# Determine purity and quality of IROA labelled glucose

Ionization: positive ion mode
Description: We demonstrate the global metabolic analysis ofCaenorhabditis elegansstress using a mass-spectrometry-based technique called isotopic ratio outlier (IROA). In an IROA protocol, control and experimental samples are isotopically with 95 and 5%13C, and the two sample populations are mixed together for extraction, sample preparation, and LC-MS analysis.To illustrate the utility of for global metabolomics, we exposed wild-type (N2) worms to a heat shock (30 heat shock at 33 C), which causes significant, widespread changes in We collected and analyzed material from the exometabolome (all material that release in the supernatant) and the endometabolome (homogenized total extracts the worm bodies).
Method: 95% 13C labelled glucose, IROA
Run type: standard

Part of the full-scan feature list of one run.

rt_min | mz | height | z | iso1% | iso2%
1.11 | 134.118 | 1.2e7 | 1 | 7 | -
1.11 | 180.116 | 9.1e6 | - | - | -
1.11 | 179.112 | 2.9e6 | - | - | -
1.12 | 101.062 | 3.4e6 | - | - | -
1.13 | 205.563 | 3.3e6 | - | - | -
1.15 | 132.075 | 2.7e6 | - | - | -
1.16 | 89.042 | 1.1e8 | - | - | -
1.18 | 102.046 | 8.7e7 | - | - | -
1.18 | 287.015 | 5.0e6 | - | - | -
1.21 | 142.541 | 5.3e6 | - | - | -
1.25 | 119.064 | 5.5e6 | - | - | -
1.28 | 211.091 | 4.4e6 | - | - | -
1.29 | 251.083 | 2.1e7 | 1 | 13 | 30
1.29 | 250.080 | 5.0e6 | - | - | -
1.29 | 274.159 | 4.4e6 | 1 | 15 | -
1.29 | 193.080 | 3.7e6 | - | - | -
1.29 | 158.961 | 2.9e6 | - | - | -
1.31 | 89.042 | 6.0e7 | - | - | -
1.31 | 102.046 | 4.9e7 | - | - | -
1.37 | 102.046 | 5.0e7 | - | - | -
1.37 | 155.974 | 1.6e7 | 1 | 4 | 8
1.37 | 197.001 | 4.0e6 | 1 | 8 | 32
1.37 | 172.977 | 5.1e6 | - | - | -
1.37 | 173.985 | 4.0e6 | - | - | -
1.37 | 146.019 | 2.7e6 | - | - | -
1.37 | 164.030 | 2.5e6 | - | - | -
1.42 | 193.080 | 2.7e6 | - | - | -
1.42 | 251.083 | 1.1e7 | 1 | 13 | 30
1.42 | 211.091 | 4.5e6 | - | - | -
1.42 | 250.080 | 2.7e6 | - | - | -
1.42 | 274.159 | 2.7e6 | 1 | 15 | -
1.45 | 243.127 | 4.7e7 | - | - | -
1.45 | 242.124 | 1.9e7 | - | - | -
1.45 | 241.121 | 3.9e6 | - | - | -
1.45 | 207.106 | 2.7e6 | - | - | -
1.46 | 102.046 | 4.2e7 | - | - | -
1.46 | 225.117 | 8.8e6 | - | - | -
1.46 | 224.113 | 3.5e6 | - | - | -
1.50 | 102.046 | 4.1e7 | - | - | -
1.51 | 89.042 | 5.4e7 | - | - | -
1.52 | 102.046 | 3.9e7 | - | - | -
1.57 | 192.160 | 5.0e7 | 1 | 10 | -
1.57 | 113.964 | 1.2e7 | - | - | -
1.57 | 214.141 | 4.1e6 | 1 | 11 | -
1.62 | 243.127 | 3.2e6 | - | - | -
1.62 | 89.042 | 5.3e7 | - | - | -
1.62 | 102.046 | 4.0e7 | - | - | -
1.63 | 141.959 | 3.7e7 | - | - | -
1.63 | 159.969 | 1.5e7 | - | - | -
1.68 | 79.019 | 6.9e6 | - | - | -
1.70 | 89.042 | 4.9e7 | - | - | -
1.70 | 158.154 | 3.1e6 | 1 | 9 | -
1.72 | 89.042 | 4.8e7 | - | - | -
1.73 | 105.037 | 1.0e7 | - | - | -
1.76 | 102.046 | 3.7e7 | - | - | -
1.78 | 87.045 | 7.6e6 | 1 | 5 | -
1.78 | 204.979 | 3.4e6 | - | - | -
1.81 | 120.065 | 3.5e6 | - | - | -
1.84 | 159.969 | 1.5e7 | - | - | -
1.90 | 159.969 | 1.7e7 | - | - | -
1.99 | 102.046 | 3.1e7 | - | - | -
1.99 | 84.081 | 1.4e7 | - | - | -
1.99 | 89.042 | 4.4e7 | - | - | -
2.03 | 102.046 | 3.1e7 | - | - | -
2.07 | 102.046 | 3.1e7 | - | - | -
2.07 | 89.042 | 4.2e7 | - | - | -
2.07 | 159.969 | 1.6e7 | 1 | 4 | -
2.08 | 102.046 | 3.0e7 | - | - | -
2.08 | 184.986 | 4.0e6 | - | - | -
2.09 | 89.042 | 4.2e7 | - | - | -
2.11 | 202.180 | 2.1e7 | 1 | 12 | -
2.13 | 193.119 | 4.1e6 | - | - | -
2.17 | 89.042 | 3.9e7 | - | - | -
2.18 | 102.046 | 2.8e7 | - | - | -
2.19 | 130.967 | 2.7e6 | - | - | -
2.20 | 102.046 | 2.8e7 | - | - | -
2.22 | 89.042 | 4.0e7 | - | - | -
2.29 | 89.042 | 3.6e7 | - | - | -
2.29 | 182.985 | 1.8e7 | - | - | -
2.31 | 102.046 | 2.3e7 | - | - | -
2.32 | 89.042 | 3.1e7 | - | - | -
2.32 | 84.081 | 1.6e7 | - | - | -
2.35 | 159.969 | 1.5e7 | - | - | -
2.41 | 102.046 | 2.2e7 | - | - | -
2.54 | 89.042 | 2.6e7 | - | - | -
2.54 | 159.969 | 1.5e7 | - | - | -
2.60 | 122.020 | 4.2e6 | - | - | -
2.61 | 196.154 | 1.1e7 | 1 | 9 | -
2.62 | 173.079 | 2.8e6 | - | - | -
2.64 | 89.042 | 2.8e7 | - | - | -
2.66 | 84.081 | 1.8e7 | - | - | -
2.68 | 102.046 | 2.0e7 | - | - | -
2.68 | 150.014 | 2.7e6 | - | - | -
2.68 | 88.076 | 1.3e7 | - | - | -
2.69 | 73.065 | 7.5e6 | - | - | -
2.73 | 84.081 | 1.7e7 | - | - | -
2.74 | 158.961 | 7.2e6 | 1 | 4 | -
2.76 | 89.042 | 2.5e7 | - | - | -
2.79 | 84.081 | 1.8e7 | - | - | -
2.85 | 84.081 | 1.8e7 | 1 | 7 | -
